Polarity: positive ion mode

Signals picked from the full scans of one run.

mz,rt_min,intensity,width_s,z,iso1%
322.090,2.56,4.1e0,5,-,-
102.011,2.57,7.1e0,7,-,-
188.041,2.57,6.1e0,4,-,-
156.968,2.58,9.9e0,3,-,-
130.965,2.59,4.1e1,5,-,-
171.148,2.59,3.0e0,3,-,-
154.982,2.60,9.5e0,3,-,-
187.922,2.60,3.0e0,5,-,-
158.004,2.61,2.1e1,10,-,-
182.987,2.62,8.1e0,5,-,-
362.190,2.62,7.1e0,4,-,-
111.020,2.63,1.9e1,16,-,-
124.970,2.65,6.1e0,5,-,-
156.962,2.66,7.0e0,3,-,-
142.983,2.66,5.1e0,3,-,-
195.129,2.66,2.3e1,3,-,-
169.977,2.67,9.6e0,3,-,-
320.042,2.67,4.8e0,5,-,-
110.017,2.69,1.2e1,14,-,-
114.971,2.70,1.2e1,4,-,-
422.160,2.71,1.7e1,2,-,-
404.151,2.71,3.3e1,4,-,-
111.989,2.71,8.2e0,4,-,-
100.515,2.72,8.4e0,6,-,-
139.995,2.72,5.5e0,2,-,-
112.015,2.73,1.0e1,6,-,-
154.979,2.73,6.1e0,5,-,-
241.889,2.73,6.1e0,4,-,-
116.977,2.73,5.1e0,4,-,-
155.002,2.74,8.1e0,6,-,-
117.932,2.75,8.1e0,5,-,-
153.957,2.75,4.1e0,4,-,-
141.964,2.76,4.3e1,9,-,-
246.151,2.77,2.5e1,4,-,-
159.965,2.77,1.7e1,4,-,-
169.979,2.77,8.1e0,3,-,-
158.082,2.77,1.0e1,7,-,-
114.075,2.77,5.1e0,4,-,-
149.038,2.77,3.0e0,6,-,-
128.951,2.78,4.1e1,3,-,-
145.935,2.78,1.8e1,5,-,-
274.183,2.78,1.0e1,3,-,-
254.080,2.78,9.1e0,3,-,-
260.164,2.79,3.4e1,3,-,-
140.956,2.80,9.1e0,4,-,-
160.966,2.80,3.0e0,5,-,-
125.972,2.82,6.1e0,3,-,-
115.968,2.83,1.0e1,5,-,-
139.022,2.83,5.1e0,8,-,-
303.881,2.84,5.1e0,3,-,-
153.125,2.85,3.0e0,5,-,-
132.100,2.86,2.2e1,2,-,-
159.033,2.86,1.6e1,5,-,-
100.514,2.86,7.2e0,4,-,-
131.970,2.87,6.1e0,4,-,-
147.979,2.88,3.0e0,5,-,-
158.000,2.88,1.8e1,4,-,-
114.971,2.88,1.8e1,8,-,-
189.122,2.88,1.7e1,3,-,-
112.957,2.90,1.0e1,5,-,-
117.942,2.90,1.0e1,3,-,-
157.077,2.90,7.1e0,4,-,-
141.960,2.91,3.9e1,19,-,-
186.960,2.91,3.3e1,5,-,-
169.977,2.92,1.2e1,8,-,-
158.006,2.93,1.9e1,3,-,-
320.149,2.93,1.2e1,4,-,-
243.133,2.94,2.5e1,3,-,-
114.974,2.94,1.4e1,7,-,-
142.962,2.94,5.1e0,6,-,-
116.077,2.94,3.0e0,4,-,-
185.167,2.95,4.1e0,8,-,-
431.175,2.96,4.1e0,5,-,-
100.011,2.97,4.1e0,7,-,-
186.955,2.98,3.4e1,4,-,-
115.972,2.98,9.9e0,7,-,-
157.084,2.99,6.1e0,4,-,-
345.158,2.99,5.1e0,3,-,-
112.013,3.00,1.2e1,5,-,-
461.232,3.00,3.0e0,5,-,-
149.956,3.01,5.1e0,5,-,-
100.011,3.01,4.1e0,7,-,-
322.085,3.01,3.0e0,4,-,-
367.154,3.02,3.0e0,4,-,-
163.031,3.02,3.0e0,5,-,-
112.018,3.03,1.4e1,4,-,-
114.970,3.04,1.3e1,9,-,-
170.974,3.04,4.1e0,4,-,-
573.258,3.04,3.0e0,4,-,-
111.019,3.05,2.7e1,13,-,-
302.196,3.05,1.1e1,4,-,-
111.983,3.05,1.0e1,7,-,-
182.980,3.05,9.1e0,4,-,-
145.928,3.06,1.3e1,6,-,-
156.970,3.06,1.1e1,3,-,-
149.959,3.06,8.1e0,3,-,-
130.969,3.07,4.1e1,5,-,-
554.000,3.08,3.0e0,5,-,-
149.045,3.09,9.7e0,5,-,-
229.152,3.12,4.0e1,5,-,-
